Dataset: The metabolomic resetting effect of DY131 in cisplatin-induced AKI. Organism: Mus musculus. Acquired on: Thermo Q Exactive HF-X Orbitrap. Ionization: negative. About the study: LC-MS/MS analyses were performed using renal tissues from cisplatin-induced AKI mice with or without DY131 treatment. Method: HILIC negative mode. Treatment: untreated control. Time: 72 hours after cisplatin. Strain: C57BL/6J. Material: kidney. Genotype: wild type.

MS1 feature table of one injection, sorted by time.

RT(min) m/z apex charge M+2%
0.04 196.083 2.1e4 - -
0.06 234.921 3.7e4 - -
0.06 239.999 3.0e4 - -
0.09 221.066 3.6e4 - -
0.11 142.019 5.0e4 - -
0.14 295.085 1.9e4 - -
0.16 334.937 2.0e4 - -
0.17 168.102 1.8e4 - -
0.17 258.957 1.8e4 - -
0.19 254.906 2.4e4 - -
0.19 169.061 2.2e4 - -
0.22 191.988 2.0e4 - -
0.22 293.891 1.6e4 - -
0.22 128.900 1.6e4 - -
0.24 313.164 2.9e4 - -
0.28 203.988 2.1e4 - -
0.28 142.928 2.0e4 - -
0.31 171.102 7.9e4 - -
0.31 239.077 3.5e4 - -
0.33 351.220 2.0e4 - -
0.35 268.130 2.4e4 - -
0.44 139.937 2.2e5 - -
0.44 260.023 2.1e5 - -
0.52 827.615 1.8e5 - -
0.52 105.959 8.8e4 - -
0.53 188.985 1.9e5 - -
0.53 128.034 1.1e5 - -
0.55 242.012 2.0e5 - -
0.55 734.476 1.9e5 - -
0.55 786.505 1.5e5 - -
0.56 99.019 2.6e5 - -
0.56 172.957 1.7e5 - -
0.58 451.088 2.4e5 - -
0.58 82.953 1.0e5 - -
0.61 148.039 1.9e5 - -
0.62 185.117 2.0e5 - -
0.62 163.017 1.5e5 - -
0.64 723.979 2.5e5 - -
0.64 203.019 1.4e5 - -
0.67 335.079 1.3e5 - -
0.68 159.029 1.6e5 - -
0.68 822.566 1.4e5 - -
0.68 165.040 7.4e4 - -
0.70 135.044 1.3e5 - -
0.70 465.304 7.2e4 - -
0.73 147.029 1.0e5 - -
0.73 377.236 9.7e4 - -
0.73 105.959 6.2e4 - -
0.74 127.947 2.1e5 - -
0.74 207.050 1.8e5 - -
0.74 397.259 1.4e5 - -
0.76 379.252 6.5e4 - -
0.77 793.501 1.9e5 - -
0.77 155.960 1.5e5 - -
0.77 139.937 1.4e5 - -
0.77 451.089 1.4e5 - -
0.77 167.979 8.4e4 - -
0.77 339.199 8.1e4 - -
0.77 482.120 7.6e4 - -
0.79 85.003 2.1e5 - -
0.79 166.993 1.4e5 - -
0.79 496.245 1.4e5 - -
0.79 109.941 1.0e5 - -
0.79 215.001 6.4e4 - -
0.80 235.936 2.2e5 - -
0.80 102.018 2.1e5 - -
0.80 111.019 1.8e5 - -
0.80 213.185 1.3e5 - -
0.80 195.007 1.0e5 - -
0.82 152.985 2.0e5 - -
0.82 126.935 1.9e5 - -
0.82 160.039 1.3e5 - -
0.82 164.985 1.2e5 - -
0.83 476.277 1.5e5 - -
0.83 116.034 1.1e5 - -
0.83 149.985 9.0e4 - -
0.83 244.004 6.5e4 - -
0.83 142.050 4.9e4 - -
0.85 83.024 2.0e5 - -
0.85 155.107 1.9e5 - -
0.85 201.009 1.3e5 - -
0.85 92.024 4.9e4 - -
0.86 225.006 1.5e5 - -
0.86 169.122 1.5e5 - -
0.86 225.149 1.0e5 - -
0.86 349.962 8.0e4 - -
0.86 822.565 6.7e4 - -
0.86 265.996 5.3e4 - -
0.86 345.149 4.4e4 - -
0.86 233.154 4.0e4 - -
0.88 172.024 6.7e4 - -
0.88 90.027 3.0e4 - -
0.88 193.122 2.1e4 - -
0.90 144.029 2.0e5 - -
0.90 351.963 1.2e5 - -
0.90 838.560 6.2e4 - -
0.90 198.040 5.2e4 - -
0.90 202.017 4.7e4 - -
0.90 891.592 4.4e4 - -
0.90 117.927 4.2e4 - -
0.90 347.963 4.1e4 - -
0.90 348.964 2.7e4 - -
0.91 154.036 1.2e5 - -
0.91 768.545 9.6e4 - -
0.91 204.050 6.0e4 - -
0.91 228.990 3.7e4 - -
0.93 765.506 2.2e5 - -
0.93 175.024 1.3e5 - -
0.93 195.174 8.5e4 - -
0.94 293.063 7.3e4 - -
0.94 158.008 6.7e4 - -
0.94 386.273 5.6e4 - -
0.94 84.008 5.3e4 - -
0.94 158.910 3.0e4 - -
0.94 227.996 2.6e4 - -
0.96 167.001 2.5e5 - -
0.96 382.241 3.7e4 - -
0.97 111.019 1.8e5 - -
0.97 167.978 8.1e4 - -
0.97 206.154 5.0e4 - -
0.99 163.039 1.2e5 - -
0.99 408.169 7.9e4 - -
1.00 797.535 2.3e5 - -
1.00 627.499 2.1e5 - -
1.00 236.105 1.6e5 - -
1.00 807.516 1.5e5 - -
1.00 736.492 1.5e5 - -
1.00 845.610 1.2e5 - -
1.00 221.154 1.1e5 - -
1.00 760.491 9.4e4 - -
1.00 755.487 9.4e4 - -
1.00 194.012 9.2e4 - -
1.00 264.091 8.1e4 - -
1.00 392.174 8.1e4 - -
1.00 787.511 7.6e4 - -
1.00 299.258 6.5e4 - -
1.00 179.996 5.0e4 - -
1.00 360.148 4.6e4 - -
1.00 174.011 3.0e4 - -
1.02 222.080 2.3e5 - -
1.02 295.227 1.3e5 - -
1.02 271.227 1.2e5 - -
1.02 199.133 1.0e5 - -
1.02 165.091 1.0e5 - -
1.02 482.120 9.8e4 - -
1.02 150.022 6.3e4 - -
1.02 724.522 6.3e4 - -
1.02 256.064 6.1e4 - -
1.02 737.476 6.0e4 - -
1.02 193.008 4.6e4 - -
1.03 309.170 2.5e5 - -
1.03 294.207 2.5e5 - -
1.03 875.599 1.2e5 - -
1.03 269.211 9.2e4 - -
1.05 185.117 2.1e5 - -
1.05 254.049 8.6e4 - -
1.05 147.011 7.8e4 - -
1.05 228.033 7.0e4 - -
1.05 229.944 5.6e4 - -
1.05 267.196 4.4e4 - -
1.06 220.046 1.4e5 - -
1.06 277.122 8.5e4 - -
1.06 156.000 8.1e4 - -
1.06 127.002 7.4e4 - -
1.06 218.048 5.6e4 - -
1.08 792.579 2.6e5 - -
1.08 874.595 1.4e5 - -
1.08 167.118 4.7e4 - -
1.08 350.216 3.6e4 - -
1.09 890.590 1.8e5 1 -
1.09 888.576 1.2e5 1 -
1.09 848.581 1.1e5 - -
1.09 163.017 6.8e4 - -
1.11 130.086 6.4e4 - -
1.11 90.985 4.6e4 - -
1.12 112.050 2.2e5 - -
1.12 97.039 1.2e5 - -
1.12 159.065 9.0e4 - -
1.12 248.079 7.7e4 - -
1.14 867.591 2.2e5 - -
1.14 197.989 3.6e4 - -
1.15 223.081 1.2e5 - -
1.15 156.990 7.2e4 - -
1.15 826.594 6.8e4 - -
1.15 278.987 2.9e4 - -
1.17 202.050 5.9e4 - -
1.17 169.086 5.2e4 - -
1.17 227.128 4.1e4 - -
1.17 160.039 3.8e4 - -
1.18 163.006 1.4e5 - -
1.18 263.023 1.4e5 - -
1.18 206.048 1.4e5 - -
1.18 320.081 7.6e4 - -
1.18 238.986 7.1e4 - -
1.18 144.065 6.4e4 - -
1.18 92.024 4.6e4 - -
1.18 234.933 4.5e4 - -
1.18 236.930 4.2e4 - -
1.18 345.149 4.0e4 - -
1.18 227.014 2.6e4 - -
1.20 151.060 1.4e5 - -
1.20 110.043 6.4e4 - -
1.20 455.068 2.6e4 - -
1.21 183.102 1.0e5 - -
1.21 247.003 7.8e4 - -
1.21 179.055 7.6e4 - -
1.21 229.028 6.9e4 - -
1.21 451.089 4.9e4 - -
1.21 182.012 4.1e4 - -
1.21 236.059 3.5e4 - -
1.23 174.016 1.0e5 - -
1.23 299.258 9.4e4 - -
1.23 312.171 5.7e4 - -
1.24 161.008 1.8e5 - -
1.24 132.995 1.0e5 - -
1.24 71.013 9.5e4 - -
1.24 225.149 5.2e4 - -
1.24 980.585 3.7e4 - -
1.26 156.969 1.1e5 - -
1.26 126.030 8.3e4 - -
1.26 293.033 7.5e4 - -
1.26 103.980 5.8e4 - -
1.26 331.060 3.9e4 - -
1.26 193.008 3.7e4 - -
1.29 179.996 9.0e4 - -
1.29 202.995 8.0e4 - -
1.29 206.154 4.8e4 - -
1.30 211.071 1.3e5 - -
1.30 121.991 1.0e5 - -
1.30 482.987 9.8e4 - -
1.30 484.983 9.7e4 - -
1.30 160.039 5.2e4 - -
1.32 237.061 2.5e5 - -
1.32 214.017 1.2e5 - -
1.32 822.565 9.6e4 - -
1.32 312.964 9.2e4 - -
1.32 127.998 8.0e4 - -
1.32 213.016 6.1e4 - -
1.32 557.287 3.7e4 - -
1.33 344.946 2.5e5 - -
1.33 84.008 4.5e4 - -
1.35 196.010 2.5e5 - -
1.35 348.940 1.4e5 - -
1.35 127.039 7.5e4 - -
1.35 149.985 4.0e4 - -
1.36 424.990 1.8e5 - -
1.36 166.993 1.5e5 - -
1.36 920.610 6.7e4 - -
1.38 238.075 9.0e4 - -
1.38 105.018 7.0e4 - -
1.40 130.013 6.5e4 - -
1.42 110.698 1.6e5 - -
1.42 289.067 9.6e4 - -
1.42 891.593 8.5e4 - -
1.43 125.928 1.2e5 - -
1.45 792.577 1.0e5 - -
1.45 889.576 6.4e4 - -
1.47 892.609 2.4e5 - -
1.47 852.603 2.2e5 - -
1.47 166.050 2.0e5 - -
1.47 278.106 1.9e5 - -
1.47 179.055 1.3e5 - -
1.47 875.598 6.1e4 - -
1.50 78.918 3.6e4 - -
1.53 94.029 5.4e4 - -
1.53 258.043 2.5e4 - -
1.54 107.035 6.0e4 - -
1.54 878.625 5.2e4 - -
1.54 451.089 4.0e4 - -
1.54 193.009 3.9e4 - -
1.56 296.081 2.4e5 - -
1.56 870.615 7.2e4 - -
1.57 407.064 2.4e5 - -
1.59 207.050 7.9e4 - -
1.59 364.179 4.1e4 - -
1.60 152.985 1.4e5 - -
1.60 181.086 6.4e4 - -
1.60 162.019 5.9e4 - -
1.60 208.008 3.8e4 - -
1.62 736.493 2.2e5 - -
1.62 309.170 2.2e5 - -
1.62 178.050 2.0e5 - -
1.62 191.019 1.3e5 - -
1.62 293.175 1.2e5 - -
1.62 302.107 1.1e5 - -
1.62 277.059 9.3e4 - -
1.62 96.959 8.4e4 - -
1.62 211.046 4.8e4 - -
1.62 408.068 4.7e4 - -
1.62 415.098 4.6e4 - -
1.62 90.027 4.3e4 - -
1.62 227.201 4.3e4 - -
1.62 221.154 4.2e4 - -
1.63 175.024 2.0e5 - -
1.63 95.951 8.0e4 - -
1.63 185.118 6.3e4 - -
1.63 326.187 5.8e4 - -
1.63 312.171 5.7e4 - -
1.63 496.274 5.7e4 - -
1.63 183.102 5.7e4 - -
1.63 187.133 5.1e4 - -
1.63 531.271 5.0e4 - -
1.63 223.133 4.6e4 - -
1.63 219.175 2.8e4 - -
1.65 128.034 2.5e5 - -
1.65 237.061 2.4e5 - -
1.65 86.024 1.3e5 - -
1.65 213.016 1.1e5 - -
1.65 351.056 6.6e4 - -
1.65 127.002 6.4e4 - -
1.65 103.980 6.2e4 - -
1.65 219.014 6.2e4 - -
1.66 116.034 8.8e4 - -
1.66 271.191 7.2e4 - -
1.66 874.593 5.7e4 - -
1.68 131.993 2.2e5 - -
1.68 188.070 2.1e5 - -
1.68 251.016 1.2e5 - -
1.68 138.969 1.2e5 - -
1.68 509.289 9.6e4 - -
1.68 144.029 8.3e4 - -
1.68 215.014 6.1e4 - -
1.68 160.024 4.1e4 - -
1.68 409.272 2.9e4 - -
1.69 126.030 8.9e4 - -
1.69 281.051 7.6e4 - -
1.69 228.990 3.0e4 - -
1.71 824.579 5.2e4 - -
1.71 186.076 4.2e4 - -
1.74 908.564 6.0e4 - -
1.74 239.077 3.9e4 - -
1.74 294.046 2.8e4 - -
1.77 889.577 4.8e4 - -
1.78 173.117 9.4e4 - -
1.80 508.275 2.3e4 - -
1.81 117.927 3.9e4 - -
1.81 170.008 2.9e4 - -
1.81 162.019 2.9e4 - -
1.83 96.959 7.8e4 - -
1.83 158.910 3.0e4 - -
1.84 329.030 1.9e5 - -
1.84 822.565 8.5e4 1 -
1.84 331.077 6.1e4 - -
1.84 201.025 4.0e4 - -
1.86 272.060 1.1e5 - -
1.86 836.581 5.3e4 - -
1.86 188.019 3.8e4 - -
1.87 206.154 3.5e4 - -
1.89 244.137 1.5e5 - -
1.89 184.061 1.4e5 - -
1.89 133.049 1.3e5 - -
1.89 94.029 7.5e4 - -
1.89 170.996 7.2e4 - -
1.89 263.043 6.6e4 - -
1.89 210.149 5.3e4 - -
1.89 290.063 4.2e4 - -
1.90 279.101 5.8e4 - -
1.90 194.081 2.5e4 - -
1.93 724.523 5.4e4 - -
1.93 233.154 4.3e4 - -
1.95 187.036 1.6e5 - -
1.95 157.122 1.6e5 - -
1.95 78.918 3.2e4 - -
1.96 265.075 3.6e4 - -
1.96 278.987 3.4e4 - -
1.98 96.008 1.2e5 - -
1.98 107.049 3.6e4 - -
1.99 751.546 4.8e4 - -
1.99 185.117 4.1e4 - -
1.99 194.012 2.5e4 - -
2.01 242.175 1.9e5 1 -
2.01 97.039 1.1e5 - -
2.02 109.941 5.6e4 - -
2.02 208.013 2.2e4 - -
2.04 195.086 5.4e4 - -
2.04 219.175 2.7e4 - -
2.06 165.054 1.1e5 - -
2.06 122.032 1.0e5 - -
2.06 177.979 4.9e4 - -
2.06 213.112 4.4e4 - -
2.06 208.984 3.1e4 - -
2.06 423.094 2.4e4 - -
2.07 507.271 1.0e5 - -
2.07 135.044 9.1e4 - -
2.07 741.523 5.4e4 - -
2.07 393.049 5.1e4 - -
2.07 227.201 2.9e4 - -
2.09 179.034 1.6e5 - -
2.09 787.511 6.5e4 - -
2.10 225.149 9.0e4 - -
2.12 85.003 1.8e5 - -
2.12 156.065 4.9e4 - -
2.12 197.005 4.2e4 - -
2.13 93.008 4.6e4 - -
2.13 160.024 3.7e4 - -
2.15 230.121 4.7e4 - -
2.15 186.076 2.1e4 - -
2.16 760.492 8.7e4 - -
2.16 149.968 6.2e4 - -
2.16 826.594 6.2e4 - -
